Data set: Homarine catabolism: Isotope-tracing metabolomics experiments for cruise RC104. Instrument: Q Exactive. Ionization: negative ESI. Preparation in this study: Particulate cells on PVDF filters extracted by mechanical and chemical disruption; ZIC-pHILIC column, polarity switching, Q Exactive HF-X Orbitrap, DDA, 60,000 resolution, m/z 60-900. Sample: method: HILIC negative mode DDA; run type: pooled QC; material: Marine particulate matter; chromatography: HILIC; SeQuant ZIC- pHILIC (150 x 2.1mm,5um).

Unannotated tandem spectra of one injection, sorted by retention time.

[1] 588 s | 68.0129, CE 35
50.002	38
54.247	2
56.431	2
68.013	100

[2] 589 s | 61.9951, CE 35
61.987	100
61.995	19

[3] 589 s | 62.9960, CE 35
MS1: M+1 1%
60.992	1
62.996	100

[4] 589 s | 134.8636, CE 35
99.925	3
134.864	100

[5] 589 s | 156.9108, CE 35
61.987	100
78.918	3
80.916	7
93.053	11
96.975	9
130.040	6
156.911	39

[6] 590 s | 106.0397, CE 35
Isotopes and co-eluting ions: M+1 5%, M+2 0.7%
59.995	2
64.018	11
65.013	16
79.029	1
106.040	100

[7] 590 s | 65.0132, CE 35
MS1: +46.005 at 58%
51.082	1
65.013	100

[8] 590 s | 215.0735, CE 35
65.957	11
66.965	22
78.917	4
80.916	4
80.964	3
93.053	4
94.980	29
134.987	4
140.907	3
142.996	3
144.000	6
144.008	8
147.100	9
149.115	14
172.934	8
176.971	4
188.879	45
215.074	100

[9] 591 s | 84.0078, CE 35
50.976	100
58.913	79
69.957	65

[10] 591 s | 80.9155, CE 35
80.916	100
80.964	1

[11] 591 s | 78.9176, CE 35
78.918	100

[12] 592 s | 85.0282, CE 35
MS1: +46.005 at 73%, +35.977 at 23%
58.011	16
68.955	25
85.028	100

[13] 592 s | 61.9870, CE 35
61.987	100
61.995	17

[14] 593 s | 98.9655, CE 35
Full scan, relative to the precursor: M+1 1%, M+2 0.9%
52.063	85
60.633	99
61.568	79
62.113	86
67.340	82
69.644	100
70.707	99
72.702	82
75.757	86

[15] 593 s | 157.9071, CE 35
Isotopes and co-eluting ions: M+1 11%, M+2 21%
61.987	100
157.907	67

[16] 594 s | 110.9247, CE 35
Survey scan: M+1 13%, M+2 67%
68.013	1
69.090	1
76.995	1
83.049	1
110.925	100

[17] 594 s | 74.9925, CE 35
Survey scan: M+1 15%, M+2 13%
74.939	1
74.961	1
74.993	100

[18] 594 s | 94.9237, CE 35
76.969	100
94.924	6

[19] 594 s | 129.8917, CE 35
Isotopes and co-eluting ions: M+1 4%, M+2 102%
65.013	3
89.013	1
129.892	100

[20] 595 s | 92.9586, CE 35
51.923	6
57.081	5
65.013	19
73.010	13
79.106	7
92.959	100

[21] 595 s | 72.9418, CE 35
51.787	10
54.188	9
56.791	10
63.873	10
68.622	8
69.440	8
72.942	100

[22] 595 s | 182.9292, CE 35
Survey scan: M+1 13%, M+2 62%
61.987	100
78.918	8
80.916	9
182.929	45

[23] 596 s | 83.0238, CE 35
66.958	2
71.949	1
72.965	1
72.978	1
72.983	1
72.993	1
73.028	1
83.024	100

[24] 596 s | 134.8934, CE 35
75.008	1
99.925	3
134.894	100

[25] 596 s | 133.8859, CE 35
51.030	1
62.970	1
65.013	3
71.101	1
80.915	2
91.029	1
91.064	1
92.013	1
92.024	1
106.040	1
107.024	2
107.035	1
119.047	1
133.886	100

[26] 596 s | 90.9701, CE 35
50.002	20
59.966	4
64.018	7
74.990	30
75.961	4
90.970	100

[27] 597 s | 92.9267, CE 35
55.030	1
65.013	4
65.997	3
73.010	2
92.927	100

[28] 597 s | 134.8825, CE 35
75.007	1
99.925	3
134.882	100

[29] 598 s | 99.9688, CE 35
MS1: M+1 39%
58.029	100
63.065	25

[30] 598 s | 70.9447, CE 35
56.440	7
66.335	6
70.945	100

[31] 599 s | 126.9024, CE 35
64.942	4
87.986	5
126.902	100

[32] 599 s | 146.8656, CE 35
58.918	1
79.087	1
83.067	1
105.045	1
106.040	1
120.850	1
126.118	1
146.866	100

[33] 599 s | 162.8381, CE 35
65.013	1
66.008	1
80.916	4
82.040	2
87.922	1
95.060	1
119.049	1
120.056	1
121.039	1
121.051	6
136.051	2
162.838	100

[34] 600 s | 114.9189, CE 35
71.013	4
71.049	3
73.039	2
78.918	7
114.919	100

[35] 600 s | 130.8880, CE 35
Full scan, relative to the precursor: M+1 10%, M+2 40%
130.888	100
131.035	1

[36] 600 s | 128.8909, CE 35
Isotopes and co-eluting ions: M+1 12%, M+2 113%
128.891	100

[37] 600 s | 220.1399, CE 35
78.918	70
79.926	47
80.916	100
135.919	42
144.869	46
146.867	45

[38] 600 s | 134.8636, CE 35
75.007	1
99.925	2
134.864	100

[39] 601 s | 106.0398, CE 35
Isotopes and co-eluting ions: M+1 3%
59.995	2
64.018	12
65.013	16
79.029	1
106.040	100

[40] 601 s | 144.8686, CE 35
72.942	2
83.049	2
101.060	3
118.040	14
130.838	1
144.869	100

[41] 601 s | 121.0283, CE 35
50.930	17
57.061	18
76.038	20
78.979	20
82.898	18
92.958	23
93.033	75
111.116	21
121.028	100

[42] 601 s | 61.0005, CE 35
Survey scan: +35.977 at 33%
60.992	100

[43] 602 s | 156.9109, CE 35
61.987	100
80.916	4
81.952	3
93.053	10
96.975	12
130.040	7
156.911	42

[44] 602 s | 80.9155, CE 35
80.916	100
80.964	1
81.044	1

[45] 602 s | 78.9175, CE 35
78.918	100

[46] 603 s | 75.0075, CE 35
59.966	5
72.992	5
75.008	100

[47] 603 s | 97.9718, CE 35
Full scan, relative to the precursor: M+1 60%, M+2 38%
52.357	77
53.180	93
58.833	82
62.129	73
64.417	70
66.513	92
69.437	77
75.117	100
79.206	87
89.907	87
95.423	88
97.971	97

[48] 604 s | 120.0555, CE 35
61.987	15
65.013	3
78.007	3
79.029	4
86.892	3
96.083	3
111.961	3
120.056	100

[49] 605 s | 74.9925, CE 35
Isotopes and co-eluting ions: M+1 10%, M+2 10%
59.966	1
74.993	100

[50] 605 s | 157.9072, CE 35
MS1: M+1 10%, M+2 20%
61.987	100
157.907	68

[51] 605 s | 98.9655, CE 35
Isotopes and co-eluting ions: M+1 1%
82.942	100
92.008	90
93.124	84

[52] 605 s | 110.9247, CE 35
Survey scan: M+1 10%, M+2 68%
54.960	1
70.077	1
70.090	1
104.863	1
108.040	1
110.925	100

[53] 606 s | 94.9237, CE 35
76.969	100
94.924	9

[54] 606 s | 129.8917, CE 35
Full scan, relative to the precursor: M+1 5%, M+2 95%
65.013	1
129.892	100

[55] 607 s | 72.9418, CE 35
57.892	5
61.078	5
66.643	7
69.456	5
72.942	100

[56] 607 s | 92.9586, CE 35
65.013	27
65.997	14
76.966	7
92.959	100

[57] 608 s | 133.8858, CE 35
65.013	3
66.977	1
76.961	1
99.925	1
107.024	2
133.886	100

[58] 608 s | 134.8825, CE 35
72.992	1
75.008	5
92.024	1
99.925	2
134.882	100

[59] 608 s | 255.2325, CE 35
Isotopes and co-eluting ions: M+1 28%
198.954	2
255.233	100

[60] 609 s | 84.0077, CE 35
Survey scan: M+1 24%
63.931	75
69.086	79
72.090	100
73.922	82

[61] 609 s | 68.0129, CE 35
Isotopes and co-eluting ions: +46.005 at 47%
50.002	34
55.048	2
55.162	2
55.525	2
57.542	2
58.668	2
66.100	3
66.226	3
66.229	2
66.287	2
68.013	100

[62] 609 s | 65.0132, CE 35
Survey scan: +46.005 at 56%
64.005	2
65.013	100

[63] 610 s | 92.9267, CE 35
65.013	3
65.997	2
73.066	1
90.005	1
92.927	100

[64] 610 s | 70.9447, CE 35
53.892	8
54.787	6
56.946	7
58.652	7
67.509	6
70.945	100

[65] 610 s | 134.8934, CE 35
72.992	1
75.008	9
99.925	3
134.893	100

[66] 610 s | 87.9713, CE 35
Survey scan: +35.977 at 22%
61.185	89
63.453	87
63.641	96
63.674	85
69.532	88
81.851	89
82.667	97
86.205	100

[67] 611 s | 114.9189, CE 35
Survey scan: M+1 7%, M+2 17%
53.961	1
69.028	1
71.013	3
71.049	2
73.039	1
78.918	3
107.061	2
114.919	100

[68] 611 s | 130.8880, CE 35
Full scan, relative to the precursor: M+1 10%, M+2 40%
130.888	100

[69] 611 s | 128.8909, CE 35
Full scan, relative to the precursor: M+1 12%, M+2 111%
128.891	100

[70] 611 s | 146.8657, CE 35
65.013	1
85.028	1
105.045	2
112.043	1
127.105	1
146.866	100

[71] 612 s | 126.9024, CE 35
58.392	3
81.045	8
104.727	4
126.902	100

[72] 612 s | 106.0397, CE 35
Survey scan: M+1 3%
52.973	1
59.995	1
64.018	12
65.013	17
77.945	1
79.029	1
80.018	1
106.040	100

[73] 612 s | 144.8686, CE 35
64.018	1
72.942	4
74.939	3
79.074	1
83.049	2
101.059	4
103.050	1
118.040	8
144.869	100

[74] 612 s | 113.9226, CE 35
72.008	5
74.006	3
75.928	3
86.873	4
91.901	4
113.923	100
